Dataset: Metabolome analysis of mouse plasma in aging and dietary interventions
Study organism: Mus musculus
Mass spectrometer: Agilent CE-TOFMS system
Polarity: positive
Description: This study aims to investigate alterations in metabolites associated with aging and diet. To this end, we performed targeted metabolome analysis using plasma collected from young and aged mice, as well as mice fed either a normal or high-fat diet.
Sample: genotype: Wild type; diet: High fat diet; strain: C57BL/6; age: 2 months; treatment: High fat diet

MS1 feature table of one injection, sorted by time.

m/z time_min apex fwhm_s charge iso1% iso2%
310.237 38.48 7.1e3 25 - - -
297.245 38.48 5.0e3 20 - - -
289.262 38.48 2.8e3 10 - - -
311.254 38.49 8.1e3 79 - - -
66.615 38.49 4.2e3 5 - - -
195.073 38.49 2.9e3 5 - - -
151.090 38.51 4.1e3 15 - - -
66.160 38.53 1.3e4 6 - - -
66.531 38.54 5.2e3 7 - - -
83.149 38.55 2.6e3 16 - - -
385.291 38.56 2.6e3 12 - - -
269.058 38.57 6.3e3 9 - - -
112.028 38.57 5.9e3 12 - - -
253.078 38.57 4.2e3 11 - - -
66.578 38.59 4.7e3 7 - - -
107.072 38.59 4.0e3 19 - - -
161.031 38.61 3.9e3 10 - - -
66.253 38.62 7.4e3 5 - - -
66.474 38.63 5.4e3 9 - - -
163.025 38.63 3.1e3 7 - - -
55.037 38.64 1.1e4 15 - - -
105.055 38.65 1.2e4 12 1 8 -
177.011 38.65 7.9e3 11 - - -
122.065 38.65 3.4e3 14 - - -
66.277 38.68 7.1e3 7 - - -
67.171 38.68 3.4e3 7 - - -
66.230 38.69 8.6e3 19 - - -
151.050 38.69 7.5e3 5 - - -
207.042 38.69 3.6e3 7 - - -
162.991 38.69 2.8e3 7 - - -
151.056 38.71 7.1e3 6 - - -
153.035 38.71 4.7e3 9 - - -
151.094 38.71 4.1e3 6 - - -
219.061 38.71 3.0e3 6 - - -
66.757 38.72 3.9e3 7 - - -
66.785 38.73 3.9e3 4 - - -
67.204 38.73 2.9e3 7 - - -
297.245 38.74 3.0e3 7 - - -
93.020 38.75 6.4e3 40 - - -
87.080 38.75 3.0e3 21 - - -
65.789 38.77 1.2e4 5 - - -
68.997 38.77 5.2e3 13 - - -
68.072 38.81 2.6e3 11 - - -
66.987 38.82 3.3e3 9 - - -
66.884 38.86 3.4e3 7 - - -
116.986 38.88 3.8e3 5 - - -
425.213 38.89 6.5e3 5 - - -
69.000 38.91 5.2e3 7 - - -
67.021 38.91 3.2e3 6 - - -
195.031 38.92 3.7e3 15 - - -
175.131 38.94 7.1e3 15 - - -
163.002 38.94 4.2e3 7 - - -
66.230 38.96 8.1e3 3 - - -
107.069 38.96 3.8e3 11 - - -
151.095 38.97 4.1e3 19 - - -
67.247 38.98 3.0e3 10 - - -
360.244 39.02 6.2e3 20 - - -
103.074 39.02 4.1e3 25 - - -
67.162 39.02 3.5e3 7 - - -
64.985 39.02 2.9e3 6 - - -
151.045 39.03 1.2e4 37 1 18 -
354.289 39.03 4.9e3 11 - - -
179.029 39.03 2.8e3 19 - - -
133.035 39.04 1.3e4 41 - - -
153.007 39.04 8.4e3 5 - - -
162.995 39.04 6.6e3 4 - - -
153.030 39.04 6.6e3 7 - - -
219.054 39.04 6.2e3 8 - - -
165.063 39.04 5.3e3 37 - - -
84.962 39.04 4.5e3 5 - - -
66.230 39.05 8.4e3 7 - - -
75.048 39.06 5.0e3 8 - - -
65.986 39.07 9.2e3 9 - - -
93.019 39.07 6.1e3 6 - - -
151.089 39.09 3.8e3 4 - - -
107.072 39.09 3.8e3 7 - - -
65.794 39.11 1.2e4 6 - - -
65.958 39.12 9.6e3 4 - - -
64.018 39.13 3.5e3 44 - - -
66.024 39.15 8.7e3 15 - - -
195.030 39.15 3.1e3 5 - - -
153.035 39.16 5.4e3 19 - - -
151.095 39.16 4.2e3 8 - - -
67.242 39.17 2.9e3 5 - - -
66.160 39.19 1.3e4 29 - - -
68.998 39.21 5.4e3 58 - - -
163.002 39.21 3.5e3 10 - - -
67.162 39.22 3.4e3 5 - - -
66.813 39.23 3.8e3 7 - - -
67.025 39.23 3.4e3 12 - - -
297.239 39.23 2.9e3 21 - - -
55.037 39.24 1.1e4 33 - - -
66.474 39.24 5.4e3 6 - - -
68.022 39.24 3.9e3 39 - - -
66.926 39.27 3.3e3 4 - - -
151.090 39.29 4.0e3 19 - - -
153.031 39.33 4.0e3 11 - - -
68.019 39.33 3.7e3 9 - - -
107.069 39.33 3.4e3 6 - - -
66.907 39.34 3.4e3 5 - - -
